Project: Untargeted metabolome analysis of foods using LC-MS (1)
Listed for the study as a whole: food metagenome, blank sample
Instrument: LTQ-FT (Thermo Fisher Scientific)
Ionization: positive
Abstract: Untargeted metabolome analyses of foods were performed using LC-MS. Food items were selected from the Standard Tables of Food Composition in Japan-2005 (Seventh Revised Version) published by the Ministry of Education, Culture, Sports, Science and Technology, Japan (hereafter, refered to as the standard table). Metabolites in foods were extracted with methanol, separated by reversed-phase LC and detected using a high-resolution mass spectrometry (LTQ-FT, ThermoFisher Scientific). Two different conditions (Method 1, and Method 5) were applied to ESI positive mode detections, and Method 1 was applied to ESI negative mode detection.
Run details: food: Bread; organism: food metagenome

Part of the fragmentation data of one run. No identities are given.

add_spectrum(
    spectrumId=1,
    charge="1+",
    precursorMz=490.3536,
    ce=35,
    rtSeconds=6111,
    msms={459.028: 1.00, 333.156: 0.15, 315.289: 0.38}
)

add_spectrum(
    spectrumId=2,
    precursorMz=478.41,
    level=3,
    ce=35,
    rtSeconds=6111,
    msms={419.399: 1.00, 283.391: 0.04, 162.948: 0.07}
)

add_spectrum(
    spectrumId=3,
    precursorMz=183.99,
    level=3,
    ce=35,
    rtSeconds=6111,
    msms={166.034: 0.11, 124.975: 0.39, 85.897: 1.00, 59.964: 0.11}
)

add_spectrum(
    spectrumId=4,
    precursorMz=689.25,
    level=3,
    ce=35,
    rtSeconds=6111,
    msms={671.319: 1.00, 571.442: 0.15, 515.404: 0.04, 497.444: 0.03, 469.359: 0.03, 441.214: 0.05, 405.196: 0.05, 387.408: 0.15, 348.930: 0.04, 341.293: 0.04, 305.379: 0.04, 231.051: 0.10}
)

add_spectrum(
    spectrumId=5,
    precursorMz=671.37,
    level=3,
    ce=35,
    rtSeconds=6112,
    msms={571.437: 0.19, 497.386: 0.04, 453.083: 0.05, 441.327: 0.11, 387.216: 1.00, 331.283: 0.04, 287.049: 0.12, 231.014: 0.04, 228.786: 0.03}
)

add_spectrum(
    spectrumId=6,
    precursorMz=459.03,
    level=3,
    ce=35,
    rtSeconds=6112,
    msms={403.229: 0.14, 332.981: 0.65, 315.106: 1.00}
)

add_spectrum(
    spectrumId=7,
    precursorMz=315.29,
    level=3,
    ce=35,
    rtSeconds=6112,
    msms={297.482: 0.57, 245.275: 0.26, 231.313: 0.29, 219.070: 0.22, 199.141: 0.69, 191.057: 0.37, 185.283: 1.00, 183.152: 0.20, 173.095: 0.42, 171.130: 0.56, 157.183: 0.39, 132.904: 0.20, 130.868: 0.28, 129.101: 0.25}
)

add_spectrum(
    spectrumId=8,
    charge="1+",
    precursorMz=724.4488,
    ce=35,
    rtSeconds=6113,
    msms={689.283: 1.00, 671.440: 0.40}
)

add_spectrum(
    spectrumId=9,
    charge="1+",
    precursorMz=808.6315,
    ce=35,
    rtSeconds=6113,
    msms={496.404: 1.00, 419.411: 0.07}
)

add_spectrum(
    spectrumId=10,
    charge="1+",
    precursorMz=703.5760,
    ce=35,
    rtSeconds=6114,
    msms={686.479: 0.39, 685.469: 1.00, 629.793: 0.08, 615.581: 0.20, 576.764: 0.11, 563.473: 0.18, 562.684: 0.08, 559.490: 0.07, 493.535: 0.08, 447.353: 0.12, 421.376: 0.11, 391.221: 0.08, 363.169: 0.19, 295.078: 0.07}
)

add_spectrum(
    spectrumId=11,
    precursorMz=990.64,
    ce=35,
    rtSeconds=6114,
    msms={971.502: 0.47, 936.222: 0.37, 876.622: 0.43, 842.656: 0.71, 733.559: 0.51, 708.629: 0.71, 701.614: 0.36, 659.737: 0.56, 653.607: 1.00, 651.721: 0.62, 630.850: 0.85, 579.740: 0.38, 367.184: 0.42, 354.167: 0.38}
)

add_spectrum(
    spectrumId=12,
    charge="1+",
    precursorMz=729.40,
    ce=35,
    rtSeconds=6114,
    msms={712.651: 0.11, 711.631: 0.46, 710.830: 0.06, 630.696: 0.23, 629.534: 0.85, 612.467: 0.04, 611.422: 0.28, 463.301: 0.16, 445.135: 0.09, 427.112: 0.05, 390.022: 0.05, 389.187: 1.00, 289.192: 0.15}
)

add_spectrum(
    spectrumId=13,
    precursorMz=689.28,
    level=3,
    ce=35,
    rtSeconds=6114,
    msms={671.461: 1.00, 597.472: 0.04, 589.534: 0.06, 571.310: 0.06, 441.789: 0.03, 441.160: 0.12, 405.235: 0.04, 397.447: 0.07, 387.350: 0.12, 341.424: 0.15, 331.362: 0.04, 275.246: 0.05}
)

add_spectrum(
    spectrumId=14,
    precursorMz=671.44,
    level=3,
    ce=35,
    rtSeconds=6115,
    msms={571.467: 0.32, 553.358: 0.09, 497.252: 0.07, 395.272: 0.07, 387.308: 1.00, 359.357: 0.03, 287.109: 0.15, 231.065: 0.19}
)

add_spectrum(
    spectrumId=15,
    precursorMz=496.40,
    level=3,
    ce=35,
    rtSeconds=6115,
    msms={478.428: 0.18, 437.331: 0.14, 419.384: 1.00}
)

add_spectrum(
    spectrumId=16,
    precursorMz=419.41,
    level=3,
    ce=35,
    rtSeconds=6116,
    msms={403.283: 1.00, 279.137: 0.04, 166.900: 0.11}
)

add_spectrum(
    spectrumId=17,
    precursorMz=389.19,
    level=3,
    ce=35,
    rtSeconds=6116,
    msms={372.489: 0.04, 371.165: 0.35, 290.243: 0.06, 289.182: 1.00, 271.072: 0.29}
)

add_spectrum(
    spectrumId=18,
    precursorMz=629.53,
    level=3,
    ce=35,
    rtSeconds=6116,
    msms={505.564: 0.03, 481.506: 0.10, 345.187: 0.04, 289.088: 1.00}
)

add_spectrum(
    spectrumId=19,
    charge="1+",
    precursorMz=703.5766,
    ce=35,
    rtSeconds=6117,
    msms={686.456: 0.07, 685.409: 1.00, 672.381: 0.07, 667.563: 0.07, 629.533: 0.30, 615.309: 0.55, 589.445: 0.08, 540.562: 0.08, 535.862: 0.08, 534.144: 0.07, 458.506: 0.08, 349.145: 0.08, 304.905: 0.06, 224.065: 0.07}
)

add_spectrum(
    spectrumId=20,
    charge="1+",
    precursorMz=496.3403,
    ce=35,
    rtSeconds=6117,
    msms={479.389: 0.87, 478.384: 0.65, 185.045: 0.17, 184.037: 1.00}
)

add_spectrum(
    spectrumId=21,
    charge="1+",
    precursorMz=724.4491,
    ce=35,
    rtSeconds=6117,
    msms={689.257: 1.00, 671.383: 0.25}
)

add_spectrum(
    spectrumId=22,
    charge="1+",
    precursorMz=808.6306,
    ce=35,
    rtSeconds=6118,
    msms={496.458: 1.00, 419.288: 0.05}
)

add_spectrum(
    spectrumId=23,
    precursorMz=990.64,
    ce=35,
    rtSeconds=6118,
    msms={955.024: 0.37, 945.889: 0.26, 941.013: 0.37, 926.706: 0.69, 854.789: 1.00, 786.297: 0.29, 757.668: 0.52, 710.673: 0.56, 693.646: 0.37, 613.474: 0.47, 607.645: 0.64, 599.403: 0.58, 496.824: 0.35, 422.756: 0.28}
)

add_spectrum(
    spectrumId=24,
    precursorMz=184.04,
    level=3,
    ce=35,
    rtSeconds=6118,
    msms={166.032: 0.12, 124.909: 0.55, 85.957: 1.00, 59.906: 0.15}
)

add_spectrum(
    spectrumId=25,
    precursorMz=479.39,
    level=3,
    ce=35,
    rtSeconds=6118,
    msms={420.281: 1.00, 419.330: 0.21}
)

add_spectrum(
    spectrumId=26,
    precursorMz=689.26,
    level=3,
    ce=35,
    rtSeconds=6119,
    msms={671.447: 1.00, 597.490: 0.06, 572.619: 0.03, 571.477: 0.25, 515.392: 0.10, 497.255: 0.12, 441.497: 0.23, 405.112: 0.14, 397.278: 0.03, 387.092: 0.11, 341.297: 0.18, 331.180: 0.13, 286.986: 0.07}
)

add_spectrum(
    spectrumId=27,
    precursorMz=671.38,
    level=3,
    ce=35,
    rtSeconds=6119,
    msms={599.665: 0.12, 571.488: 0.48, 387.261: 1.00, 279.284: 0.03, 275.135: 0.32}
)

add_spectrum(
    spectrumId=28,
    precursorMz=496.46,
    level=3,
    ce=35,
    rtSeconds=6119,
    msms={478.481: 0.25, 437.314: 0.21, 419.332: 1.00}
)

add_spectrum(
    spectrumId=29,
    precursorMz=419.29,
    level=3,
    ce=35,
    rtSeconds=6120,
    msms={403.395: 1.00, 333.121: 0.03, 261.210: 0.03, 251.006: 0.05, 167.022: 0.22}
)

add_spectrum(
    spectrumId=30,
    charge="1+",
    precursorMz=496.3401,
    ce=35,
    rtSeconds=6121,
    msms={479.395: 0.61, 478.386: 0.58, 184.978: 0.14, 183.997: 1.00}
)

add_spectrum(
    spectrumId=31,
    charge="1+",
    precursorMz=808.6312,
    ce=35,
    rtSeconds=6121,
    msms={496.437: 1.00, 419.467: 0.06}
)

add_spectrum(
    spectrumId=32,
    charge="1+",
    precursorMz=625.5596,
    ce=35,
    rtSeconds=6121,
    msms={607.390: 0.11, 606.411: 0.06, 590.239: 0.09, 569.139: 0.35, 568.396: 0.10, 551.604: 1.00, 373.349: 0.08, 369.299: 0.44, 351.252: 0.22, 327.261: 0.03, 311.213: 0.10}
)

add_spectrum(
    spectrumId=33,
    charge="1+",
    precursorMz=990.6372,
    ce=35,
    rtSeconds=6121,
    msms={893.949: 0.10, 831.833: 0.06, 777.475: 0.15, 724.438: 0.05, 713.432: 0.29, 683.378: 0.53, 680.597: 0.06, 679.289: 0.23, 667.519: 0.05, 599.306: 0.08, 497.274: 0.22, 496.287: 1.00, 493.320: 0.09, 478.304: 0.32}
)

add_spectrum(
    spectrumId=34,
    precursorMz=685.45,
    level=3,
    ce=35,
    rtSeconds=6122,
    msms={667.718: 0.30, 656.574: 0.19, 641.253: 0.18, 629.775: 0.15, 626.846: 0.14, 597.539: 0.40, 589.019: 0.48, 585.606: 0.16, 502.476: 0.37, 425.645: 0.45, 391.363: 1.00, 317.263: 0.20, 257.030: 0.13, 203.794: 0.12}
)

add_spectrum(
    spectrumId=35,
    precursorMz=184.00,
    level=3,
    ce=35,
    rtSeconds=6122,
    msms={165.938: 0.06, 124.863: 0.42, 86.029: 1.00, 59.938: 0.15}
)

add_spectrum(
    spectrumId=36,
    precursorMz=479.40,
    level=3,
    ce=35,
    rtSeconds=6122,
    msms={420.350: 1.00, 419.181: 0.15}
)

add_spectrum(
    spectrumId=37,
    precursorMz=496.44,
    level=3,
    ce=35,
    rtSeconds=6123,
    msms={478.535: 0.31, 437.361: 0.20, 419.360: 1.00}
)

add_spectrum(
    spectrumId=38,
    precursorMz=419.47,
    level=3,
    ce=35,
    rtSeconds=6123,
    msms={403.302: 1.00, 401.426: 0.05, 333.638: 0.08, 305.254: 0.03, 249.149: 0.04, 220.930: 0.04, 218.122: 0.04, 166.890: 0.09, 149.049: 0.07}
)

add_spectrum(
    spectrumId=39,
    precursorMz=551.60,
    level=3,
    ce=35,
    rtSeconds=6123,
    msms={535.675: 1.00, 465.407: 0.05, 317.195: 0.45, 313.480: 0.04, 312.856: 0.07, 299.360: 0.67, 297.240: 0.25, 239.176: 0.08}
)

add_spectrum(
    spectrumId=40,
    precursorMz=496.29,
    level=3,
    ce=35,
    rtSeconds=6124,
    msms={478.503: 1.00, 184.076: 0.51}
)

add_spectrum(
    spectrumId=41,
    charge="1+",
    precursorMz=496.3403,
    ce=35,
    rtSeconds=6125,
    msms={479.401: 1.00, 478.414: 0.32, 185.088: 0.22, 183.995: 0.91}
)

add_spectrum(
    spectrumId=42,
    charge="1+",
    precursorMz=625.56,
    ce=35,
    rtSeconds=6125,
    msms={607.392: 0.10, 590.648: 0.05, 589.970: 0.14, 569.091: 0.52, 551.548: 1.00, 391.166: 0.06, 373.250: 0.18, 369.322: 0.45, 351.329: 0.14, 327.364: 0.07, 311.349: 0.06}
)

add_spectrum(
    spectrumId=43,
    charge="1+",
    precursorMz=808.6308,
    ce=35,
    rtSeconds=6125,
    msms={497.425: 0.32, 496.425: 1.00, 419.349: 0.05}
)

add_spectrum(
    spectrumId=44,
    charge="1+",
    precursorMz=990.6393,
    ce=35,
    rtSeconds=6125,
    msms={974.695: 0.05, 933.609: 0.06, 831.569: 0.07, 713.398: 0.21, 699.748: 0.03, 683.496: 0.27, 680.258: 0.04, 679.271: 0.17, 511.276: 0.04, 510.487: 0.07, 497.501: 0.22, 496.260: 1.00, 479.453: 0.11, 478.414: 0.29}
)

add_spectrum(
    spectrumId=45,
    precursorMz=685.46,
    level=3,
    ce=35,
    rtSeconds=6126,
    msms={681.501: 0.64, 667.620: 0.14, 642.716: 0.26, 629.680: 0.66, 626.338: 0.41, 502.492: 0.96, 491.467: 0.18, 437.373: 0.23, 433.250: 1.00, 372.996: 0.50, 259.240: 0.35, 253.303: 0.70}
)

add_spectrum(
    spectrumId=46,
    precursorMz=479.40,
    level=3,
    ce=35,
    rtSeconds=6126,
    msms={420.319: 1.00, 419.333: 0.14, 283.486: 0.06}
)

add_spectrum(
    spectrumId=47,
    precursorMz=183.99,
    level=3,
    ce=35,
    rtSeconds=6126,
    msms={166.078: 0.05, 124.954: 0.41, 85.896: 1.00, 59.778: 0.04}
)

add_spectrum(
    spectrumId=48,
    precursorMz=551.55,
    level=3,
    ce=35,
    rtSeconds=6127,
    msms={535.556: 0.98, 523.580: 0.09, 485.073: 0.12, 371.563: 0.06, 330.672: 0.07, 317.258: 0.30, 299.292: 1.00, 297.192: 0.16, 294.864: 0.15, 279.473: 0.11, 273.075: 0.06, 227.068: 0.06, 225.025: 0.10, 211.084: 0.07}
)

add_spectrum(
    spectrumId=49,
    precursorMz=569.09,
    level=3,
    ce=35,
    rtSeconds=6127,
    msms={309.351: 1.00, 251.317: 0.38}
)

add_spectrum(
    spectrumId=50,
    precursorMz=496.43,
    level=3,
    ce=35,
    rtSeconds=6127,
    msms={478.439: 0.19, 437.282: 0.17, 420.502: 0.04, 419.355: 1.00}
)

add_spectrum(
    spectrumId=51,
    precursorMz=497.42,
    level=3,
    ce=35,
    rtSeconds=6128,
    msms={479.323: 0.16, 438.206: 0.08, 420.340: 1.00}
)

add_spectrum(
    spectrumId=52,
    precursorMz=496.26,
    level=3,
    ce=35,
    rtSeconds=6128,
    msms={478.445: 1.00, 245.299: 0.07, 184.129: 0.74}
)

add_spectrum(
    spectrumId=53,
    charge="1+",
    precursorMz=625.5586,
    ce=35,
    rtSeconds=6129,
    msms={608.100: 0.06, 606.926: 0.25, 594.325: 0.06, 591.679: 0.09, 590.118: 0.54, 569.134: 0.57, 557.020: 0.06, 551.584: 1.00, 467.288: 0.05, 373.133: 0.16, 369.276: 0.35, 351.067: 0.20, 311.265: 0.08, 249.183: 0.07}
)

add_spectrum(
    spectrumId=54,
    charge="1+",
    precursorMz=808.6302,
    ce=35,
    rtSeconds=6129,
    msms={497.495: 0.28, 496.422: 1.00, 419.385: 0.04}
)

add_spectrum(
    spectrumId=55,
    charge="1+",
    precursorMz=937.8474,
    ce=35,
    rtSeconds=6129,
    msms={920.106: 0.04, 863.918: 0.07, 666.029: 0.06, 643.192: 0.19, 641.946: 0.05, 625.512: 1.00, 391.022: 0.08, 373.369: 0.07}
)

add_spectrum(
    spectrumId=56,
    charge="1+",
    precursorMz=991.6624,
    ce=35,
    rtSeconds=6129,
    msms={679.235: 0.17, 510.398: 0.03, 496.337: 1.00, 478.402: 0.36}
)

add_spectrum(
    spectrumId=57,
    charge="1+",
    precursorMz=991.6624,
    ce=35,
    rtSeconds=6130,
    msms={844.158: 0.07, 735.552: 0.11, 717.289: 0.07, 713.513: 0.39, 683.542: 1.00, 679.070: 0.14, 649.435: 0.07, 631.612: 0.07, 622.475: 0.09, 559.294: 0.10, 521.638: 0.09, 497.473: 0.21, 496.219: 0.74, 479.387: 0.08}
)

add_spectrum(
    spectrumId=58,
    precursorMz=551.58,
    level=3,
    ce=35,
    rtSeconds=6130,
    msms={535.395: 1.00, 331.077: 0.11, 317.268: 0.64, 314.917: 0.10, 313.667: 0.32, 299.270: 0.34, 297.195: 0.10, 295.391: 0.72, 239.251: 0.32, 225.047: 0.25}
)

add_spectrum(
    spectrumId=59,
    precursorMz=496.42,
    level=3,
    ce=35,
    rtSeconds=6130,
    msms={478.409: 0.20, 437.244: 0.17, 420.478: 0.04, 419.374: 1.00}
)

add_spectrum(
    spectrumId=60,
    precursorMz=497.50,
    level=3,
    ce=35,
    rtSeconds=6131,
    msms={479.425: 0.22, 438.302: 0.23, 437.189: 0.04, 420.406: 1.00, 419.404: 0.19}
)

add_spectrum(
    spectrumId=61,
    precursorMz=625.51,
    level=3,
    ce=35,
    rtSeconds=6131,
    msms={407.488: 0.05, 390.902: 0.15, 373.293: 1.00, 371.188: 0.06}
)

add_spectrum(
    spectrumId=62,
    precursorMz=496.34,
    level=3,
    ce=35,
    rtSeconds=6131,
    msms={478.398: 0.56, 184.146: 1.00, 133.896: 0.47}
)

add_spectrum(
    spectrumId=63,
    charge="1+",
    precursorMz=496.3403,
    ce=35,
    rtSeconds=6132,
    msms={478.403: 1.00, 184.010: 0.91}
)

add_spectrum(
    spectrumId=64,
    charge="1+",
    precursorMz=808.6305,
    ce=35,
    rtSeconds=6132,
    msms={497.425: 0.25, 496.423: 1.00, 419.356: 0.05}
)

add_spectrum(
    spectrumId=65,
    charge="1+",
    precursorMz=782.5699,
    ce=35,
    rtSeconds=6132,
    msms={764.650: 1.00, 681.349: 0.54, 668.688: 0.40, 610.625: 0.70, 530.603: 0.42, 522.423: 0.64, 520.555: 0.68, 496.331: 0.48, 478.416: 0.57, 468.225: 0.57, 445.667: 0.48, 339.312: 0.51, 251.230: 0.42, 219.059: 0.98}
)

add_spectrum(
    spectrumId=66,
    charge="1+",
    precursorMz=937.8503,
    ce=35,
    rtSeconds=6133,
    msms={863.883: 0.10, 643.010: 0.14, 642.244: 0.03, 625.480: 1.00, 417.141: 0.03, 373.173: 0.06}
)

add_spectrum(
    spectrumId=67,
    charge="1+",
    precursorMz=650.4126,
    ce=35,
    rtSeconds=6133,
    msms={632.847: 0.03, 615.265: 1.00, 597.409: 0.08, 515.345: 0.03}
)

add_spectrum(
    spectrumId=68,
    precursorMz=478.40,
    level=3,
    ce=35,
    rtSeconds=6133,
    msms={419.302: 1.00, 283.355: 0.04}
)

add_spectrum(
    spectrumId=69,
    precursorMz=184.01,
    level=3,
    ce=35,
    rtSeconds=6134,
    msms={166.191: 0.06, 124.908: 0.43, 86.031: 1.00, 59.964: 0.06}
)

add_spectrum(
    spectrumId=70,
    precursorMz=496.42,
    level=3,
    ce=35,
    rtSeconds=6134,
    msms={478.424: 0.23, 437.268: 0.18, 420.391: 0.07, 419.382: 1.00}
)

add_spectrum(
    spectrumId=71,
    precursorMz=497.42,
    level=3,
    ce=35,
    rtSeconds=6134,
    msms={479.423: 0.24, 478.470: 0.04, 438.334: 0.21, 437.547: 0.04, 420.340: 1.00, 419.353: 0.22}
)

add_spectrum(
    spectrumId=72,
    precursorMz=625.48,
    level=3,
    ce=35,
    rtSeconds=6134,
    msms={414.582: 0.06, 391.410: 0.08, 390.795: 0.14, 388.788: 0.04, 373.226: 1.00, 371.396: 0.07}
)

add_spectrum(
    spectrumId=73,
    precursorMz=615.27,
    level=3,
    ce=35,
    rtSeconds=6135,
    msms={597.448: 0.37, 515.325: 0.06, 497.367: 0.12, 441.337: 1.00, 341.375: 0.16, 331.173: 0.09, 275.194: 0.04}
)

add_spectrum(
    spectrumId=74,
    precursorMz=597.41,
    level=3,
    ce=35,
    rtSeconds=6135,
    msms={569.443: 0.92, 497.142: 0.15, 441.335: 1.00, 341.395: 0.40, 275.185: 0.09, 229.115: 0.74}
)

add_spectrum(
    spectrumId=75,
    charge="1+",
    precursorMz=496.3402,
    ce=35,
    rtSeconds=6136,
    msms={478.415: 0.95, 184.005: 1.00}
)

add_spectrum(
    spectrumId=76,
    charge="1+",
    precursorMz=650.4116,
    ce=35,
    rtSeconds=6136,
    msms={632.955: 0.03, 615.295: 1.00, 597.416: 0.10}
)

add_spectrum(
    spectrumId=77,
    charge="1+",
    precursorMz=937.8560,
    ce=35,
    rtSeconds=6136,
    msms={863.871: 0.09, 665.871: 0.06, 643.234: 0.09, 642.502: 0.12, 625.473: 1.00, 431.125: 0.04, 417.141: 0.10, 373.279: 0.05}
)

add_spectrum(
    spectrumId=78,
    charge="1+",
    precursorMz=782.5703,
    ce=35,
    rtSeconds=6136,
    msms={764.610: 0.72, 763.452: 0.60, 747.830: 1.00, 736.824: 0.37, 733.496: 0.41, 689.447: 0.37, 664.209: 0.50, 530.889: 0.44, 527.434: 0.54, 517.334: 0.34, 496.359: 0.36, 467.345: 0.45, 452.446: 0.37, 264.089: 0.53}
)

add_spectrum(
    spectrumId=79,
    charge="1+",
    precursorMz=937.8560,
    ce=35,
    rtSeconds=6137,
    msms={920.781: 0.10, 864.808: 0.18, 666.304: 0.06, 645.140: 0.06, 643.898: 0.12, 642.818: 0.15, 626.567: 1.00, 625.484: 0.61, 614.517: 0.05, 432.159: 0.05, 431.006: 0.11, 418.216: 0.10, 417.235: 0.19, 373.293: 0.06}
)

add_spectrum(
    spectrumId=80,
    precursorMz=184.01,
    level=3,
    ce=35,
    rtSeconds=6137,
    msms={166.082: 0.11, 124.950: 0.38, 103.632: 0.04, 85.978: 1.00, 59.978: 0.07}
)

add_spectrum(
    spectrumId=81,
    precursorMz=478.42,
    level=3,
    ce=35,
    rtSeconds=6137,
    msms={419.252: 1.00, 163.065: 0.04}
)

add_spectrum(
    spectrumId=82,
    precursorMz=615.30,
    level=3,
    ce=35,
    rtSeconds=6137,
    msms={597.435: 0.32, 515.361: 0.04, 497.420: 0.12, 441.421: 1.00, 341.305: 0.12, 331.202: 0.12}
)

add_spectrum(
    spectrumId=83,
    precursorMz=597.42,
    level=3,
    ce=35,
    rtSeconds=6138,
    msms={569.437: 0.29, 551.599: 0.03, 497.346: 1.00, 479.470: 0.05, 441.318: 0.80, 341.344: 0.31, 339.005: 0.05, 285.158: 0.04, 257.110: 0.17, 241.969: 0.08, 229.189: 0.04, 175.218: 0.08}
)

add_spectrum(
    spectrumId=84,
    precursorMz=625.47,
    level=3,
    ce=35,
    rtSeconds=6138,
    msms={415.992: 0.04, 414.411: 0.03, 391.059: 0.48, 389.441: 0.04, 373.312: 1.00, 371.130: 0.07, 357.315: 0.04, 343.588: 0.08, 189.008: 0.07}
)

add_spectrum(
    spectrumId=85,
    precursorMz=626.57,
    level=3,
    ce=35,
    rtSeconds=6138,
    msms={608.300: 0.22, 443.671: 0.18, 414.384: 0.10, 392.141: 0.09, 390.640: 0.21, 374.354: 0.91, 373.169: 1.00, 366.159: 0.11, 197.591: 0.41}
)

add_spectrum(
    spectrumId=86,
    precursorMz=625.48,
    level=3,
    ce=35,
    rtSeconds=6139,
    msms={538.676: 0.11, 391.436: 0.34, 373.406: 1.00, 308.666: 0.18}
)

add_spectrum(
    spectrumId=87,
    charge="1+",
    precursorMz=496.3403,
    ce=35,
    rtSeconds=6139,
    msms={478.408: 1.00, 184.069: 0.80}
)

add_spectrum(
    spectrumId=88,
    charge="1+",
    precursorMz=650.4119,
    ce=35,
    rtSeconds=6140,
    msms={632.840: 0.04, 615.228: 1.00, 597.483: 0.11}
)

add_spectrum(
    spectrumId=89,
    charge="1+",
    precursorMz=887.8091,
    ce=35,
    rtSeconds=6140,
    msms={783.508: 0.11, 643.211: 0.51, 636.069: 0.19, 627.144: 0.12, 625.587: 0.64, 575.535: 0.16, 574.363: 0.32, 557.657: 0.24, 556.767: 0.14, 540.081: 0.18, 516.395: 0.13, 488.290: 0.13, 374.197: 0.15, 373.290: 1.00}
)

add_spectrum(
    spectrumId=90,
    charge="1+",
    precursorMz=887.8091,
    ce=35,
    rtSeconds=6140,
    msms={871.050: 0.04, 853.512: 1.00, 753.634: 0.04, 626.371: 0.09, 625.436: 0.10, 587.282: 0.04, 576.478: 0.03, 569.481: 0.04, 557.499: 0.04, 391.081: 0.04, 374.280: 0.09, 373.220: 0.13}
)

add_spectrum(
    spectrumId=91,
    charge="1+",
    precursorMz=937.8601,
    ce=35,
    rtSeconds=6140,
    msms={920.784: 0.16, 865.026: 0.09, 685.904: 0.07, 643.897: 0.31, 627.602: 0.06, 626.478: 1.00, 625.516: 0.69, 435.098: 0.05, 432.081: 0.05, 431.123: 0.10, 429.394: 0.08, 418.194: 0.18, 417.158: 0.58, 387.373: 0.06}
)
